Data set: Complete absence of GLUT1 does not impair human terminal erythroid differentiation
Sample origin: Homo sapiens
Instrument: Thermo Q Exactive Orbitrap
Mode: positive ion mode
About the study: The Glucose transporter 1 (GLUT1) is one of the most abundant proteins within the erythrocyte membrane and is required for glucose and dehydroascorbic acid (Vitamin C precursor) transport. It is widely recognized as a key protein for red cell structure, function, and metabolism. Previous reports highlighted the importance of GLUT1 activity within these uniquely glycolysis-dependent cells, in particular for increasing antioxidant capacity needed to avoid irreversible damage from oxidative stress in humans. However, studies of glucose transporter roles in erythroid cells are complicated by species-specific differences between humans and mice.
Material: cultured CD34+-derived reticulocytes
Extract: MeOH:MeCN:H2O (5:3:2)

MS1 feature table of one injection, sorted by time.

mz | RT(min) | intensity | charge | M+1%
139.0025 | 2.19 | 7.2e4 | - | -
329.1589 | 2.19 | 6.9e4 | 1 | 22
655.4629 | 2.19 | 6.1e4 | 1 | 41
197.1510 | 2.19 | 5.6e4 | - | -
595.2973 | 2.19 | 4.9e4 | 1 | 27
237.2209 | 2.19 | 4.6e4 | - | -
521.3260 | 2.19 | 2.8e4 | - | -
241.1067 | 2.19 | 2.5e4 | - | -
245.0653 | 2.19 | 2.4e4 | - | -
588.4456 | 2.19 | 2.0e4 | - | -
71.0612 | 2.19 | 1.9e4 | - | -
129.0183 | 2.19 | 1.8e4 | - | -
449.2874 | 2.19 | 1.5e4 | - | -
71.0508 | 2.19 | 1.4e4 | - | -
362.2449 | 2.19 | 1.4e4 | - | -
427.3039 | 2.19 | 1.4e4 | - | -
68.9979 | 2.19 | 1.0e4 | - | -
894.6052 | 2.19 | 9.8e3 | - | -
85.0403 | 2.20 | 2.3e5 | - | -
99.0558 | 2.20 | 1.3e5 | - | -
73.0656 | 2.20 | 9.2e4 | - | -
605.3262 | 2.20 | 6.2e4 | 1 | 34
71.0496 | 2.20 | 5.2e4 | - | -
315.2160 | 2.20 | 4.0e4 | - | -
113.0964 | 2.20 | 3.4e4 | - | -
127.1118 | 2.20 | 2.4e4 | - | -
95.0860 | 2.20 | 1.6e4 | - | -
179.1429 | 2.20 | 1.5e4 | - | -
280.2631 | 2.20 | 1.4e4 | - | -
90.5075 | 2.20 | 9.8e3 | - | -
342.2998 | 2.20 | 7.7e3 | - | -
253.2158 | 2.20 | 7.0e4 | 1 | 21
271.2263 | 2.20 | 5.3e4 | - | -
514.3942 | 2.20 | 4.4e4 | - | -
558.4201 | 2.20 | 2.6e4 | - | -
263.1638 | 2.20 | 2.1e4 | - | -
225.2210 | 2.20 | 1.8e4 | - | -
370.3674 | 2.20 | 1.7e4 | - | -
775.5666 | 2.20 | 1.1e4 | - | -
419.2874 | 2.20 | 1.1e4 | - | -
554.1753 | 2.20 | 8.3e3 | - | -
221.1534 | 2.21 | 1.2e5 | - | -
545.3099 | 2.21 | 9.7e4 | - | -
165.0909 | 2.21 | 9.3e4 | - | -
266.2110 | 2.21 | 7.1e4 | - | -
293.2082 | 2.21 | 6.9e4 | - | -
470.3680 | 2.21 | 6.5e4 | - | -
601.3726 | 2.21 | 6.0e4 | - | -
323.1846 | 2.21 | 3.1e4 | - | -
312.3619 | 2.21 | 2.7e4 | - | -
315.1901 | 2.21 | 1.7e4 | - | -
506.4201 | 2.21 | 1.4e4 | - | -
685.2024 | 2.21 | 1.3e4 | - | -
137.0960 | 2.21 | 1.3e4 | - | -
211.2054 | 2.21 | 1.0e4 | - | -
189.1133 | 2.21 | 9.9e3 | - | -
463.3777 | 2.21 | 9.9e3 | - | -
437.3731 | 2.22 | 2.6e5 | 1 | 33
289.1534 | 2.22 | 1.6e5 | - | -
211.1091 | 2.22 | 7.6e4 | - | -
98.9846 | 2.22 | 6.7e4 | - | -
426.3418 | 2.22 | 6.5e4 | - | -
402.2374 | 2.22 | 5.8e4 | - | -
528.3076 | 2.22 | 4.6e4 | 1 | 29
387.2711 | 2.22 | 4.5e4 | - | -
382.3157 | 2.22 | 4.4e4 | - | -
312.2292 | 2.22 | 3.9e4 | - | -
468.4405 | 2.22 | 3.8e4 | 1 | 30
155.0466 | 2.22 | 3.1e4 | - | -
475.3274 | 2.22 | 2.7e4 | - | -
365.2657 | 2.22 | 2.6e4 | - | -
203.1429 | 2.22 | 1.9e4 | - | -
254.1567 | 2.22 | 8.2e3 | - | -
417.3444 | 2.23 | 9.1e4 | - | -
235.1690 | 2.23 | 9.1e4 | - | -
492.3886 | 2.23 | 8.1e4 | - | -
198.1850 | 2.23 | 7.9e4 | - | -
404.3365 | 2.23 | 5.5e4 | - | -
219.2105 | 2.23 | 4.3e4 | - | -
497.3442 | 2.23 | 4.1e4 | - | -
277.2369 | 2.23 | 3.9e4 | - | -
343.2449 | 2.23 | 3.6e4 | - | -
255.1927 | 2.23 | 2.8e4 | - | -
693.3960 | 2.23 | 2.3e4 | - | -
536.4151 | 2.23 | 1.8e4 | - | -
448.3625 | 2.23 | 1.5e5 | 1 | 22
293.1742 | 2.23 | 1.3e5 | - | -
335.2187 | 2.23 | 7.0e4 | - | -
453.3180 | 2.23 | 6.8e4 | - | -
409.2918 | 2.23 | 5.1e4 | - | -
330.2633 | 2.23 | 3.0e4 | - | -
476.3938 | 2.23 | 2.7e4 | - | -
151.0963 | 2.23 | 2.6e4 | - | -
432.3679 | 2.23 | 2.4e4 | - | -
449.3264 | 2.23 | 2.1e4 | - | -
237.1119 | 2.23 | 1.8e4 | - | -
787.5067 | 2.23 | 1.6e4 | - | -
550.2904 | 2.23 | 1.4e4 | - | -
163.1480 | 2.23 | 1.3e4 | - | -
727.5445 | 2.23 | 7.7e3 | - | -
